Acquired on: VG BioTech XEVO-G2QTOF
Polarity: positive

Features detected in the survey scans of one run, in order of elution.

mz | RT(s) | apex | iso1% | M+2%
142.991 | 623 | 3.5e2 | - | -
160.986 | 623 | 3.2e2 | - | -
301.143 | 625 | 6.7e2 | 19 | -
205.086 | 625 | 5.9e2 | - | -
276.054 | 625 | 5.5e2 | - | -
109.523 | 625 | 4.7e2 | - | -
205.089 | 625 | 5.1e2 | - | -
381.085 | 625 | 3.9e2 | - | -
141.960 | 625 | 3.6e2 | - | -
284.914 | 625 | 7.1e2 | - | -
91.005 | 625 | 3.9e2 | - | -
185.985 | 625 | 3.1e2 | - | -
286.910 | 625 | 3.4e2 | - | -
145.957 | 625 | 3.3e2 | - | -
131.532 | 625 | 3.9e2 | - | -
575.504 | 626 | 5.0e2 | - | -
110.522 | 626 | 3.3e2 | - | -
160.984 | 626 | 3.9e2 | - | -
100.511 | 626 | 3.1e2 | - | -
137.965 | 626 | 3.6e2 | - | -
178.992 | 626 | 4.4e2 | - | -
176.953 | 627 | 3.5e2 | - | -
91.506 | 627 | 5.8e2 | - | -
131.530 | 627 | 3.5e2 | - | -
132.533 | 627 | 3.3e2 | - | -
110.524 | 627 | 3.1e2 | - | -
89.509 | 628 | 4.5e2 | - | -
144.984 | 628 | 3.2e2 | - | -
178.990 | 628 | 5.0e2 | - | -
142.992 | 629 | 3.4e2 | - | -
182.963 | 629 | 6.9e2 | - | -
182.986 | 629 | 4.4e2 | - | -
256.916 | 629 | 4.0e2 | - | -
243.887 | 629 | 3.4e2 | - | -
174.956 | 630 | 4.2e2 | - | -
109.524 | 630 | 3.7e2 | - | -
286.907 | 630 | 3.8e2 | - | -
171.148 | 630 | 4.5e2 | - | -
141.961 | 630 | 4.0e2 | - | -
156.990 | 631 | 4.1e2 | - | -
91.502 | 631 | 6.4e2 | - | -
165.983 | 631 | 3.6e2 | - | -
90.496 | 631 | 6.7e2 | - | -
89.507 | 631 | 5.6e2 | - | -
186.960 | 631 | 4.0e2 | - | -
185.990 | 631 | 3.1e2 | - | -
131.534 | 631 | 6.3e2 | - | -
142.993 | 631 | 3.3e2 | - | -
144.983 | 631 | 3.6e2 | - | -
91.509 | 631 | 3.2e2 | - | -
285.914 | 631 | 3.3e2 | - | -
229.142 | 632 | 3.3e2 | - | -
286.907 | 632 | 5.1e2 | - | -
575.503 | 632 | 7.2e2 | - | -
114.018 | 632 | 5.0e2 | - | -
137.966 | 632 | 4.9e2 | - | -
182.984 | 632 | 3.5e2 | - | -
100.510 | 632 | 3.4e2 | - | -
153.960 | 632 | 3.1e2 | - | -
186.957 | 632 | 3.8e2 | - | -
91.008 | 632 | 3.6e2 | - | -
158.965 | 632 | 3.4e2 | - | -
142.990 | 632 | 3.4e2 | - | -
256.918 | 633 | 4.3e2 | - | -
284.918 | 633 | 5.9e2 | - | -
195.995 | 633 | 5.2e2 | - | -
171.152 | 633 | 3.3e2 | - | -
174.957 | 633 | 4.2e2 | - | -
143.955 | 633 | 3.1e2 | - | -
89.510 | 633 | 5.6e2 | - | -
201.976 | 634 | 5.3e2 | - | -
195.994 | 634 | 4.0e2 | - | -
178.991 | 634 | 3.9e2 | - | -
142.989 | 634 | 3.4e2 | - | -
243.883 | 634 | 3.7e2 | - | -
89.507 | 634 | 7.4e2 | - | -
174.958 | 634 | 3.4e2 | - | -
256.915 | 634 | 3.6e2 | - | -
91.507 | 635 | 6.0e2 | - | -
138.978 | 635 | 3.6e2 | - | -
284.910 | 635 | 6.6e2 | - | -
90.500 | 635 | 7.2e2 | - | -
102.128 | 636 | 6.2e2 | - | -
149.027 | 636 | 4.7e2 | - | -
158.962 | 636 | 4.9e2 | - | -
160.983 | 636 | 3.4e2 | - | -
256.918 | 636 | 3.4e2 | - | -
243.884 | 637 | 4.1e2 | - | -
109.524 | 637 | 3.6e2 | - | -
182.985 | 637 | 3.9e2 | - | -
142.988 | 637 | 3.4e2 | - | -
195.992 | 637 | 3.3e2 | - | -
171.148 | 637 | 3.3e2 | - | -
143.960 | 638 | 4.6e2 | - | -
174.958 | 638 | 4.4e2 | - | -
256.917 | 638 | 3.6e2 | - | -
243.884 | 638 | 4.2e2 | - | -
149.026 | 638 | 4.7e2 | - | -
89.508 | 638 | 4.7e2 | - | -
142.991 | 638 | 4.8e2 | - | -
99.513 | 639 | 5.7e2 | - | -
186.956 | 639 | 3.6e2 | - | -
228.234 | 639 | 4.5e2 | - | -
243.887 | 639 | 3.2e2 | - | -
114.017 | 639 | 4.9e2 | - | -
115.965 | 639 | 3.1e2 | - | -
228.230 | 639 | 3.8e2 | - | -
576.507 | 639 | 3.2e2 | - | -
174.956 | 640 | 3.6e2 | - | -
144.983 | 640 | 3.1e2 | - | -
102.128 | 640 | 7.3e2 | - | -
241.885 | 640 | 4.1e2 | - | -
178.993 | 640 | 4.6e2 | - | -
256.916 | 640 | 3.5e2 | - | -
156.991 | 640 | 5.7e2 | - | -
160.984 | 641 | 3.7e2 | - | -
284.911 | 641 | 6.7e2 | - | -
286.909 | 641 | 4.3e2 | - | -
89.504 | 641 | 4.2e2 | - | -
149.023 | 641 | 4.6e2 | - | -
171.150 | 641 | 4.5e2 | - | -
182.984 | 641 | 3.3e2 | - | -
89.509 | 642 | 3.7e2 | - | -
178.990 | 643 | 3.7e2 | - | -
156.991 | 643 | 4.1e2 | - | -
279.093 | 643 | 3.2e2 | - | -
144.983 | 644 | 4.6e2 | - | -
149.025 | 644 | 4.6e2 | - | -
140.993 | 644 | 4.1e2 | - | -
577.522 | 644 | 3.9e2 | - | -
160.985 | 644 | 3.1e2 | - | -
158.962 | 644 | 5.2e2 | - | -
575.500 | 644 | 4.1e2 | - | -
178.992 | 644 | 3.2e2 | - | -
182.987 | 645 | 4.2e2 | - | -
90.499 | 645 | 3.8e2 | - | -
141.959 | 645 | 3.2e2 | - | -
109.522 | 646 | 3.6e2 | - | -
165.985 | 646 | 3.2e2 | - | -
140.999 | 646 | 4.0e2 | - | -
89.506 | 646 | 6.8e2 | - | -
131.534 | 646 | 4.0e2 | - | -
116.071 | 646 | 4.3e2 | - | -
91.505 | 647 | 6.8e2 | - | -
158.960 | 647 | 5.1e2 | - | -
141.986 | 647 | 4.9e2 | - | -
131.534 | 647 | 4.1e2 | - | -
286.907 | 647 | 3.5e2 | - | -
195.994 | 648 | 3.3e2 | - | -
577.512 | 648 | 3.8e2 | - | -
89.509 | 648 | 3.3e2 | - | -
114.018 | 648 | 3.1e2 | - | -
89.506 | 648 | 6.4e2 | - | -
171.150 | 648 | 5.5e2 | - | -
141.983 | 648 | 5.6e2 | - | -
187.125 | 648 | 3.1e2 | - | -
91.502 | 648 | 4.3e2 | - | -
171.147 | 649 | 4.8e2 | - | -
577.521 | 649 | 3.8e2 | 40 | -
284.913 | 649 | 4.7e2 | - | -
577.510 | 649 | 3.4e2 | - | -
91.504 | 650 | 4.5e2 | - | -
261.223 | 650 | 5.2e2 | - | -
110.522 | 651 | 3.4e2 | - | -
551.513 | 651 | 3.1e2 | - | -
575.505 | 651 | 5.8e2 | 60 | -
353.262 | 651 | 4.8e2 | - | -
353.272 | 652 | 4.9e2 | - | -
353.267 | 652 | 5.2e2 | - | -
171.142 | 652 | 3.8e2 | - | -
551.504 | 652 | 3.6e2 | - | -
282.283 | 653 | 4.1e2 | - | -
251.188 | 653 | 3.1e2 | - | -
228.197 | 653 | 3.6e2 | - | -
90.508 | 653 | 4.4e2 | - | -
329.166 | 653 | 3.7e2 | - | -
640.284 | 654 | 4.3e2 | - | -
361.224 | 654 | 3.7e2 | - | -
780.558 | 654 | 3.2e2 | - | -
282.280 | 654 | 6.7e2 | - | -
778.537 | 654 | 3.3e2 | - | -
182.962 | 654 | 4.2e2 | - | -
273.098 | 654 | 3.3e2 | - | -
329.161 | 654 | 5.9e2 | - | -
69.070 | 654 | 3.1e2 | - | -
182.965 | 654 | 4.7e2 | - | -
671.287 | 654 | 3.7e2 | - | -
283.265 | 656 | 7.5e2 | - | -
150.027 | 656 | 4.2e2 | - | -
139.114 | 656 | 3.4e2 | - | -
279.160 | 656 | 6.2e2 | - | -
219.174 | 656 | 3.5e2 | - | -
182.192 | 656 | 3.2e2 | - | -
174.128 | 656 | 5.1e2 | - | -
340.356 | 656 | 3.4e2 | - | -
205.088 | 656 | 5.0e2 | - | -
182.986 | 656 | 3.2e2 | - | -
219.176 | 656 | 3.2e2 | - | -
195.124 | 656 | 4.6e2 | - | -
606.250 | 656 | 4.0e2 | - | -
